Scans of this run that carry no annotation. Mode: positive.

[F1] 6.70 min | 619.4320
313.180 100
294.186 88
476.330 87
197.095 81
249.125 67
604.441 67
253.160 65
295.180 62
336.195 61
278.161 61
95.084 60
358.263 59
159.083 59
356.219 57

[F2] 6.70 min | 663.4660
663.458 100
181.093 8
578.398 7
369.096 4
607.169 4
634.416 3
661.466 3
341.217 3
626.480 2
307.176 2
334.100 2
569.461 2

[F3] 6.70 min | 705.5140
688.405 100
91.057 94
341.254 83
596.419 62
270.067 56
703.480 41
198.132 38
251.103 37
663.492 37
441.295 35
660.488 33
385.184 29
244.173 27
652.112 26

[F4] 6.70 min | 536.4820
520.302 100
491.358 96
264.267 85
265.270 60
282.280 39
256.106 38
509.367 34
305.192 32
284.266 28
282.059 22
311.276 21
495.427 21
519.385 17
252.262 15

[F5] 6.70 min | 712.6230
712.613 100
343.168 14
639.468 11
693.576 10
674.267 9
185.098 9
499.734 8
400.129 8
147.086 7
447.366 7
457.357 7
652.451 7
366.152 7
405.209 7

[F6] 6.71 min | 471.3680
160.076 100
454.368 16
161.079 12
455.366 4

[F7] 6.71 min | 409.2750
285.187 100
287.211 56
81.068 38
171.083 30
186.101 28
263.199 27
189.098 26
309.257 25
145.065 24
107.087 22
131.083 20
143.092 17
196.089 14
303.204 14

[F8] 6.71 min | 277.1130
197.096 100
235.110 65
219.063 60
195.084 56
146.072 55
105.070 51
81.071 50
185.098 49
257.075 44
221.102 43
259.149 35
262.118 35
262.148 34
195.093 34

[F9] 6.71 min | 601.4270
295.168 100
551.392 52
582.427 51
474.315 37
277.156 34
405.327 31
347.307 31
241.131 30
257.190 30
250.171 28
165.161 25
296.165 22
267.135 22
250.124 22

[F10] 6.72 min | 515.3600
469.373 100
176.072 92
160.077 80
204.065 74
470.374 51
158.061 38
473.401 31
175.094 29
487.386 29
469.394 20
497.381 20
161.082 17
175.082 17
157.077 14

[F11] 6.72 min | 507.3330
503.380 100
490.411 64
97.100 46
160.074 45
181.117 34
469.335 34

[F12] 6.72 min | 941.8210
471.392 100
160.075 45
472.396 36
177.100 6
454.366 5
161.080 5
473.397 4

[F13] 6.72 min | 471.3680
160.076 100
454.370 17
161.079 13
455.369 5

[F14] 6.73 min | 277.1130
201.046 100
221.098 44
252.131 44
105.067 41
199.152 33
184.084 31
132.090 30
113.109 29
133.101 27
265.185 26
235.121 20
181.101 17
185.088 15
67.051 12

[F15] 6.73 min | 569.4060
528.321 100
527.299 90
312.088 59
133.087 49
296.172 47
173.132 35
212.158 35
550.400 33
530.306 29
391.301 27
511.389 25
230.108 24
247.137 23
529.304 20

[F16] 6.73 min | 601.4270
582.428 100
222.077 33
550.407 33
191.077 29
149.143 27
392.366 23
154.038 22
291.136 21
461.317 21
582.397 20
145.058 20
561.377 20
563.389 19
564.415 18

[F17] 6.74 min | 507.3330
507.355 100
507.412 1

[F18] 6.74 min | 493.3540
389.204 100
79.058 90
133.086 89
451.317 54
324.236 53
266.232 48
283.182 45
89.059 44
209.130 44
453.343 44
184.134 43
111.086 43
454.234 43
443.293 34

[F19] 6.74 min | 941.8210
471.395 100
160.073 36
472.398 20
629.461 18
922.745 10
472.379 7
160.087 7
161.076 7
615.432 6
291.109 5
353.262 5
597.443 5
780.425 5
222.140 5

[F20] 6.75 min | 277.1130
201.042 100
235.112 60
202.050 57
249.120 48
197.097 46
81.073 41
183.112 39
218.077 36
147.086 35
205.107 33
251.136 33
201.054 32
176.127 30
173.046 29

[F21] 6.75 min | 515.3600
361.190 100
174.053 88
160.076 78
417.253 51
175.059 48
176.067 44
477.335 38
497.413 34
473.328 32
469.381 31
515.364 28
473.305 22
498.414 18
481.366 16

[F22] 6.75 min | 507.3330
191.080 100
177.110 99
424.725 98
465.350 88
488.375 70

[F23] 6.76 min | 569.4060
295.162 100
214.101 93
250.174 83
111.044 83
177.115 80
312.192 77
252.137 69
550.441 68
550.536 65
552.402 64
364.327 58
311.296 57
95.085 52
81.035 51

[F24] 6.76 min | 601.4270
133.100 100
601.419 76
561.390 45
265.244 44
265.162 41
269.176 41
261.132 38
582.413 38
147.079 34
283.177 33
563.397 33
293.156 31
324.200 31
318.128 30

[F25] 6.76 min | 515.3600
174.055 100
160.076 66
175.058 65
497.410 40
498.405 21
477.338 14
473.302 9
513.422 9
161.079 8
469.381 8
477.385 8
146.061 8
176.063 7
221.099 7

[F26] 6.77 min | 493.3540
453.335 100
455.292 33
454.331 26
89.061 22
283.177 20
407.248 17
184.074 16
454.378 13
230.119 12
452.309 11
455.393 11
177.119 11
199.150 10
238.084 10

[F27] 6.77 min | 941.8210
518.164 100
823.581 90
646.357 80
926.478 79
941.827 77
467.372 51
924.526 51
923.610 50
807.561 48
234.149 40
171.120 36
149.092 35
303.201 35
390.204 34

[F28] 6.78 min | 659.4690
659.470 100
658.445 1
659.561 1

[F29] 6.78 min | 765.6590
502.410 100
498.380 37
503.413 32
484.395 23
480.367 18
500.391 12
499.380 11
236.146 11
485.404 8
481.375 7
482.386 5

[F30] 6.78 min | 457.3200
415.382 100
416.395 13
414.377 13
425.300 7
416.379 6
176.071 4
419.350 3
407.300 3
413.376 3
418.334 3
355.224 3

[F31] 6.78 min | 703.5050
703.502 100
665.441 14
664.403 9
270.066 4
377.317 4
661.472 3
663.431 3
163.149 3
404.231 2
378.323 2
408.272 2
688.480 2
642.416 2
625.500 2

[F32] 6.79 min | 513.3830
174.054 100
513.386 23
160.076 17
175.060 13
191.079 12
471.385 10
146.061 8
469.375 8
471.410 6
204.069 6
176.069 6
173.070 5
148.036 4
175.090 4

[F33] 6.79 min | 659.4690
659.468 100
642.516 3
642.466 2
460.288 2
259.158 2
459.278 1
491.367 1
643.428 1
335.160 1
480.475 1
386.214 1
297.172 1
347.208 1
617.412 1

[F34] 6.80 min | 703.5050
703.509 100
665.443 18
663.417 13
661.455 11
660.512 7
89.060 5
311.124 5
328.042 5
565.414 5
685.519 4
631.414 4
567.455 4
145.064 4
351.247 4

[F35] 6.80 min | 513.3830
174.055 100
160.078 24
175.056 22
471.398 15
191.077 11
478.410 8
495.390 7
192.082 7
237.111 6
177.106 6
146.053 6
353.363 5
142.067 4
256.139 4

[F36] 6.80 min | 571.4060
265.161 100
553.424 87
371.224 80
554.435 56
133.085 55
283.180 51
265.148 49
297.190 42

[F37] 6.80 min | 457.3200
415.386 100
414.372 14
397.372 11
370.362 6
110.071 5
229.168 5
403.188 5

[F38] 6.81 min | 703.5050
703.504 100
661.429 40
662.435 39
661.464 19
662.456 19
665.450 18
684.610 17
663.433 12
662.484 12
661.486 12
665.373 11
89.061 11
634.592 10
685.495 10

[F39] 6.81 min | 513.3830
174.055 100
146.061 23
191.080 19
160.076 17
175.059 17
162.055 8
57.070 8
175.080 7
471.402 7
192.082 6
472.346 6
176.073 6
164.073 5
141.054 5

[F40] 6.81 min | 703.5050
661.449 100
662.459 91
665.432 27
703.512 23
663.451 19
568.467 11
664.465 11
685.654 11
162.097 9
377.221 9
495.258 8
665.462 8
633.391 7
351.263 7

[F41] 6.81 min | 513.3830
174.057 100
513.390 45
191.081 34
162.048 21
160.069 17
259.143 13
471.395 13
162.063 13
176.065 11
146.059 11
451.108 9
133.082 8
498.209 8
144.043 7

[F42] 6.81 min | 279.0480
201.049 100
187.145 20
223.109 18
199.114 14
147.120 13
81.070 11
173.142 11
209.095 11
145.063 10
261.219 10
159.078 9
265.262 9
237.114 9
183.073 8

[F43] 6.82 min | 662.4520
662.446 100
629.413 2
647.416 2
88.976 1
603.592 1
541.479 1
135.083 1
277.213 1
283.142 1
258.167 1
285.167 1
369.177 1
349.196 1

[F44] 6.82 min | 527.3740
377.193 100
133.084 40
89.058 31
173.142 20
433.250 20
144.049 19
176.070 19
242.152 16
191.074 16
321.138 14
327.208 14
513.414 14
137.136 13
331.232 13

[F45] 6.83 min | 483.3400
191.082 100
283.176 77
454.317 40
89.061 38
177.122 32
145.105 31
443.309 24
156.178 23
442.293 20
133.092 20
206.117 19
439.340 19
191.099 19
469.375 18

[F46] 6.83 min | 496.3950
133.087 100
283.176 48
187.089 37
160.071 36
441.252 33
177.109 30
455.346 29
367.261 27
145.063 22
151.099 20
496.388 18
213.106 18
456.344 18
239.159 17

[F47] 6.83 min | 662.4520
662.448 100
629.450 2
186.135 1
135.077 1
496.274 1

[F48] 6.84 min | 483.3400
191.083 100
89.061 90
177.112 69
283.179 63
133.087 52
283.166 35
174.056 31
443.270 30
445.310 22
173.135 21
174.045 16
200.112 15
440.366 15
445.050 14

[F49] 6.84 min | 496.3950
443.258 100
443.280 85
283.175 76
133.086 65
89.059 51
284.179 29
481.421 24
442.247 21
347.177 16
317.080 15
458.319 15
441.242 15
496.392 13
239.148 13

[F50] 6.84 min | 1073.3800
355.070 100
341.017 44
356.072 39
281.048 33
429.088 28
266.998 23
430.094 17
342.019 16
357.062 16
282.055 10
343.013 9
371.105 7
431.094 7
147.066 6

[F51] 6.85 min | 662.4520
621.402 100
552.310 86
229.984 84
388.225 81
551.328 79
647.452 72
621.529 70
311.201 66
631.452 65
645.414 63
622.420 60
405.223 56
293.143 56
645.465 49

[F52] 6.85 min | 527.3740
190.052 100
527.378 44
175.088 39
174.052 32
327.189 26
191.056 21
189.075 20
511.391 20
133.090 19
134.055 17
513.396 17
189.064 16
178.043 15
487.379 14

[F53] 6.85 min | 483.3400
443.277 100
444.277 59
191.079 56
283.179 56
174.055 45
89.061 42
174.085 35
146.062 28
133.079 22
445.290 19
177.110 19
469.160 15
387.212 14
172.078 13

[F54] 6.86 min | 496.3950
443.270 100
387.208 17
444.265 8
89.058 6
133.084 6
283.179 5
185.069 4
388.214 4
444.291 3

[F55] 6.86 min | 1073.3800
355.069 100
341.018 58
281.051 45
356.067 38
429.090 28
266.999 19
430.089 17
357.069 16
342.018 14
371.099 14
282.052 13
343.016 8
372.096 7
431.084 7

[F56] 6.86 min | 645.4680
606.439 100
612.535 83
81.075 51
626.462 48
311.200 44
616.403 44
308.197 34
605.422 32
607.441 32
605.453 30
604.436 29
366.238 29
520.439 28
545.535 28

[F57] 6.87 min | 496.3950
443.270 100
387.211 12
283.175 9
444.275 6
177.110 5
89.057 5
133.085 4
160.075 4

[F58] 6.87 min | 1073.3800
355.069 100
341.016 61
281.051 44
356.069 27
429.091 21
357.065 15
282.048 13
371.105 12
342.016 12
343.015 11
283.050 9
207.031 9
267.004 9
73.048 8

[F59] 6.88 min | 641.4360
641.439 100
287.205 2
549.396 1
309.193 1
311.162 1
310.183 1
116.056 1
223.116 1
275.178 1
639.249 1
625.455 1
267.144 1
625.421 1
606.447 1

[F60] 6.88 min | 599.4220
293.153 100
265.161 34
311.164 34
599.429 20
295.170 19
294.155 14
265.123 12
145.100 10
549.388 10
312.167 10
237.164 7
267.172 7
283.167 6
213.091 6

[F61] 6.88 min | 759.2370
281.051 100
341.018 61
282.051 39
221.084 33
184.075 31
429.088 27
415.039 25
355.070 19
342.019 16
207.031 14
503.102 13
283.043 12
417.034 12
266.997 11

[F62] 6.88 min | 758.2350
281.051 100
341.019 51
282.052 28
184.073 25
415.034 24
429.088 22
355.073 18
147.067 18
207.033 18
221.080 18
503.107 16
343.016 13
283.052 13
342.015 10

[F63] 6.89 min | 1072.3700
355.069 100
341.017 47
281.052 26
429.084 26
356.068 21
267.000 21
342.016 18
357.064 15
371.101 13
282.053 10
430.092 10
221.082 7
223.064 6
73.049 5

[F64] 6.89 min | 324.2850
299.200 100
253.165 97
136.121 85
295.168 83
267.169 70
243.877 69
245.884 66
244.890 50
283.048 49
225.128 46
324.281 44
268.977 40
191.107 40
282.277 38

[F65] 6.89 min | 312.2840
270.063 100
121.064 48
274.114 46
97.100 44
159.155 43
121.071 42
297.187 39
157.098 38
270.278 37
296.166 36
213.128 33
295.243 33
269.193 31
137.139 30

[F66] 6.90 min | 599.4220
293.152 100
311.164 50
265.159 39
294.158 26
599.429 23
265.120 14
145.103 13
549.393 12
550.398 10
266.159 9
251.105 9
247.148 8
283.171 8
161.060 7

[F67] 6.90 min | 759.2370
281.049 100
341.016 43
221.084 33
282.051 30
342.020 24
355.071 21
429.085 21
415.036 20
283.050 16
184.074 13
207.032 12
504.113 11
430.090 11
356.073 10

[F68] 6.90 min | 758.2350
281.051 100
341.018 47
415.038 29
221.083 25
282.053 25
355.070 20
429.084 17
342.021 16
503.108 15
207.031 14
283.048 11
184.073 11
416.038 10
326.966 9

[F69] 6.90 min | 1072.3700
355.070 100
341.018 47
281.052 43
429.090 28
266.996 26
356.069 25
430.092 16
282.048 12
357.061 10
371.102 10
342.016 9
221.085 9
267.999 6
415.038 6

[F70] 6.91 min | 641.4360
641.435 100
309.190 48
591.419 36
311.171 27
287.200 25
189.096 24
177.092 23
478.372 22
610.442 21
327.190 20
136.094 18
199.105 15
539.400 15
185.098 14

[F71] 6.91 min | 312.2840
254.131 100
171.114 79
249.115 64
230.096 62
251.138 62
197.095 57
237.132 54
296.158 53
220.083 52
297.184 46
137.096 44
175.080 43
191.129 40
116.067 38

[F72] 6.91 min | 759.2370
281.051 100
341.017 44
282.052 31
221.085 22
429.086 22
342.018 21
415.037 21
283.047 19
184.074 16
355.068 16
207.031 16
503.101 12
416.037 11
343.010 10

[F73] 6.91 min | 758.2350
281.051 100
341.017 46
282.053 32
355.067 26
415.035 24
221.084 23
429.091 18
147.068 12
283.048 11
503.110 11
184.074 11
342.018 11
207.030 10
416.034 8

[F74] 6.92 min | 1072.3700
355.070 100
341.018 48
281.051 40
356.070 37
429.091 30
266.999 24
357.069 19
371.098 10
282.054 9
430.092 8
342.012 8
221.086 7
342.028 6
268.000 6

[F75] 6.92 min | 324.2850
243.886 100
283.053 63
215.884 51
183.112 45
282.056 38
202.856 26
217.871 25
89.058 22
174.858 20
285.110 19
282.042 18
209.093 16
267.990 13
163.113 12

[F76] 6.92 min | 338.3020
301.076 100
161.138 45
303.303 39
135.116 37
235.125 31
247.244 31
301.176 27
310.107 18
281.057 17
226.212 16
321.176 16
93.068 15
191.172 11
321.318 11

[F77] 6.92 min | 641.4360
309.190 100
311.171 76
329.187 64
583.440 64
277.144 59
177.092 58
566.449 54
592.444 52
277.169 51
584.427 50
310.187 47
147.104 44
565.430 43
327.196 41

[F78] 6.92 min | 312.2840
262.161 100
270.281 97
159.156 67
121.061 58
264.239 58
267.072 49
155.156 44
283.158 43
256.062 42
266.992 42
255.110 41
269.177 41
171.081 40
240.147 40

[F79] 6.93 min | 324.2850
243.881 100
282.063 85
215.883 79
283.038 65
215.895 61
202.843 45
245.871 41
285.075 40
283.059 39
269.120 36
285.100 29
217.891 29
161.084 26
281.067 26

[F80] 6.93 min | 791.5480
535.274 100
615.500 61
168.099 57
511.264 56
511.288 47
512.287 38
511.309 26
775.458 25
557.202 22
759.526 22
493.344 21
758.516 20
593.445 20
760.513 19

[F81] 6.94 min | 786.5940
337.276 100
313.275 99
575.503 85
184.073 53
576.506 25
338.277 15
314.276 13
786.599 13
757.514 6
577.504 6
123.108 5
513.301 5
263.236 5
245.230 4

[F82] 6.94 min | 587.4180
262.250 100
587.423 55
296.174 43
312.185 40
570.410 38
175.072 35
255.212 33
536.429 31
558.385 30
311.208 29
131.088 28
314.189 25
350.292 24
198.138 23

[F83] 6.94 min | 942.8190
392.276 100
591.500 82
539.318 50
617.517 44
769.585 35
279.229 34
314.268 33
656.486 31
393.325 30
334.168 30
251.129 28
908.735 27
815.544 25
828.561 23

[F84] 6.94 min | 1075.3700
355.067 100
356.072 86
281.049 83
357.063 61
341.018 57
429.082 39
342.019 36
343.020 36
431.085 33
282.055 32
283.047 25
266.999 23
147.067 15
430.094 13

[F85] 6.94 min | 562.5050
276.269 100
521.420 50
249.167 49
286.276 49
521.437 43
545.514 42
276.255 42
287.273 39
544.511 39
290.283 36
562.510 34
277.155 32
259.240 31
294.268 30

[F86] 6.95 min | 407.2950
282.204 100
283.201 82
375.312 69
109.104 51
171.122 46
283.241 45
305.232 44
168.031 37
269.188 37
181.100 37
378.291 36
250.171 36
407.292 36
262.167 36

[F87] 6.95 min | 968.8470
661.581 100
395.296 84
921.711 80
537.393 73
951.698 73
355.073 73
714.553 67
712.568 67
291.217 67
408.234 63
809.576 63
415.146 59
577.519 59
966.752 57

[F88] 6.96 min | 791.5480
535.284 100
511.293 31
342.012 18
615.497 17
338.285 15
536.279 14
773.539 14
364.257 14
499.127 12
182.118 12
183.076 12
322.110 10
749.439 10
654.877 10

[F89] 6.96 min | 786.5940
313.272 100
337.272 97
575.502 88
184.073 42
576.501 41
314.276 20
338.277 19
184.195 5
339.284 5
206.024 5
245.221 4
786.606 4
123.123 4
263.232 4

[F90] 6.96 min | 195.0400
182.104 100
180.094 82
169.098 52
138.061 45
138.072 38
156.047 26
155.091 25
165.069 25
179.086 22
115.965 19
153.064 19
181.089 19
166.081 18
178.079 18

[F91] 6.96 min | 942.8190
392.276 100
593.504 51
743.346 42
753.372 35
841.865 32
351.252 32
366.131 31
924.395 31
592.501 28
768.159 28
817.330 27
928.670 25
810.672 24
686.535 24

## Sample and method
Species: Lecanicillium psalliotae
Acquired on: Xevo TQ MS
Sample: medium: coffee; strain: H35
Data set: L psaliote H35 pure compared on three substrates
